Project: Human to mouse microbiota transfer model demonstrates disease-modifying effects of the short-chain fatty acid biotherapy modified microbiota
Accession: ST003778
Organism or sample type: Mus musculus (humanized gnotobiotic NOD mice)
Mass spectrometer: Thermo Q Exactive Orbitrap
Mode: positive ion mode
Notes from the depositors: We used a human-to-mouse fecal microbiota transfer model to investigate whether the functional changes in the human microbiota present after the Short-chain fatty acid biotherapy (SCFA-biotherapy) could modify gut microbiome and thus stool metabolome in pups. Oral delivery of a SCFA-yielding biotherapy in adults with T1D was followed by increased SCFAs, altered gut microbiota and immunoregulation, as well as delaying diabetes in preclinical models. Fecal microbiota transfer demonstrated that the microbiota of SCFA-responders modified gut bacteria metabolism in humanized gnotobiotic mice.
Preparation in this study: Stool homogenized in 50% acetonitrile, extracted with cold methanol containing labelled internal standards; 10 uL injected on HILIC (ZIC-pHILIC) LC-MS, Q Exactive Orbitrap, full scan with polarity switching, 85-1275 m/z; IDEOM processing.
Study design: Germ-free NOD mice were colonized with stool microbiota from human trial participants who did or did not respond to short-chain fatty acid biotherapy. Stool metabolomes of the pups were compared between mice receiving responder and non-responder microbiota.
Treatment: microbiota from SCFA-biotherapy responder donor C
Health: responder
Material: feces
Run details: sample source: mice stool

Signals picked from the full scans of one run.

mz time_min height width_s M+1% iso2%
636.557 3.19 7.9e6 25 - -
608.468 3.19 6.8e6 21 - -
680.475 3.21 6.8e6 13 54 12
490.427 3.25 1.8e7 22 36 -
634.542 3.25 1.3e7 22 44 -
429.373 3.27 9.7e6 27 - -
758.570 3.27 7.3e6 29 56 -
782.570 3.30 7.3e6 25 - -
784.585 3.31 5.7e6 22 44 -
413.378 3.34 5.3e6 30 30 -
445.368 3.36 5.2e6 32 - -
736.590 3.38 6.1e6 23 46 -
372.311 3.39 1.2e8 72 24 -
420.312 3.39 3.8e7 61 - -
356.288 3.39 1.1e7 39 - -
374.328 3.39 1.1e7 21 26 -
535.272 3.39 1.0e7 57 - -
495.309 3.39 1.0e7 32 - -
734.576 3.39 8.9e6 25 48 -
357.301 3.39 6.0e6 16 29 -
421.315 3.44 1.1e7 39 - -
511.304 3.44 5.4e6 29 - -
403.285 3.45 5.4e6 52 - -
394.295 3.47 5.8e6 71 - -
355.285 3.48 4.5e7 40 - -
263.237 3.48 1.4e7 41 22 -
283.264 3.48 9.3e6 21 21 -
327.232 3.48 6.4e6 23 19 -
304.249 3.48 5.4e6 79 - -
377.268 3.48 5.3e6 38 39 -
370.296 3.50 1.9e7 38 21 -
353.269 3.50 1.8e7 67 24 -
337.274 3.50 9.6e6 39 28 -
318.301 3.50 8.5e6 21 22 -
316.285 3.50 7.9e6 21 19 -
314.269 3.50 7.8e6 21 21 -
396.312 3.50 5.2e6 62 32 -
295.227 3.51 1.8e7 30 21 -
277.217 3.56 1.4e7 29 21 -
293.212 3.56 7.0e6 30 19 -
597.329 3.57 6.3e6 27 34 17
279.232 3.60 2.8e7 33 21 -
282.280 3.60 8.1e6 79 - -
324.290 3.60 5.2e6 64 25 -
432.239 3.62 7.3e6 64 - -
393.286 3.62 6.8e6 61 - -
330.265 3.63 5.8e6 24 - -
297.243 3.65 3.7e7 30 - -
332.280 3.65 1.1e7 19 - -
315.253 3.68 4.4e7 18 23 -
490.292 3.68 2.7e7 24 32 6
298.247 3.69 6.9e6 32 - -
351.253 3.75 6.1e6 61 25 -
299.259 3.77 8.1e6 44 - -
281.248 3.77 7.9e6 38 18 -
317.270 3.80 9.9e6 20 22 -
568.341 3.87 7.8e6 54 - -
224.186 3.93 2.3e7 22 - -
207.160 3.95 4.3e7 21 13 -
522.356 4.01 1.8e7 56 32 -
397.180 4.01 7.8e6 36 - -
525.376 4.02 7.5e6 58 - -
438.299 4.05 5.4e6 52 - -
497.345 4.07 1.3e7 50 - -
521.344 4.07 5.7e6 49 - -
333.264 4.10 8.5e6 23 20 -
454.294 4.11 3.2e7 48 - -
524.372 4.11 2.1e7 59 - -
520.340 4.11 1.8e7 51 - -
482.325 4.11 5.9e6 58 - -
348.275 4.11 5.8e6 19 24 -
496.341 4.13 5.2e7 49 - -
441.281 4.19 9.4e6 41 - -
441.373 4.22 2.0e7 65 33 -
455.297 4.23 7.6e6 44 - -
651.361 4.29 8.7e6 36 - -
440.278 4.31 3.8e7 42 - -
426.263 4.32 1.0e7 34 25 -
593.334 4.46 4.4e7 27 36 -
534.331 4.51 1.5e7 31 28 -
591.319 4.52 4.9e7 24 38 -
457.368 4.54 9.3e6 42 - -
516.299 4.54 5.9e6 31 - -
533.327 4.57 5.0e7 31 - -
303.171 4.63 7.9e6 27 22 -
400.139 4.64 5.6e6 6 27 -
452.313 4.67 6.0e6 6 20 -
639.325 4.69 1.4e7 6 39 13
309.207 4.69 7.5e6 8 17 -
586.342 4.69 5.2e6 24 57 -
549.290 4.70 5.8e6 6 38 -
364.270 4.72 5.8e6 6 25 -
347.243 4.72 5.7e6 6 16 -
245.186 4.88 5.5e6 18 - -
426.322 4.90 1.9e7 12 26 7
362.254 4.93 1.6e7 8 21 -
639.325 4.93 1.6e7 7 31 9
364.270 4.93 7.8e6 6 21 -
549.290 4.93 6.6e6 6 35 -
291.196 4.93 5.7e6 10 22 -
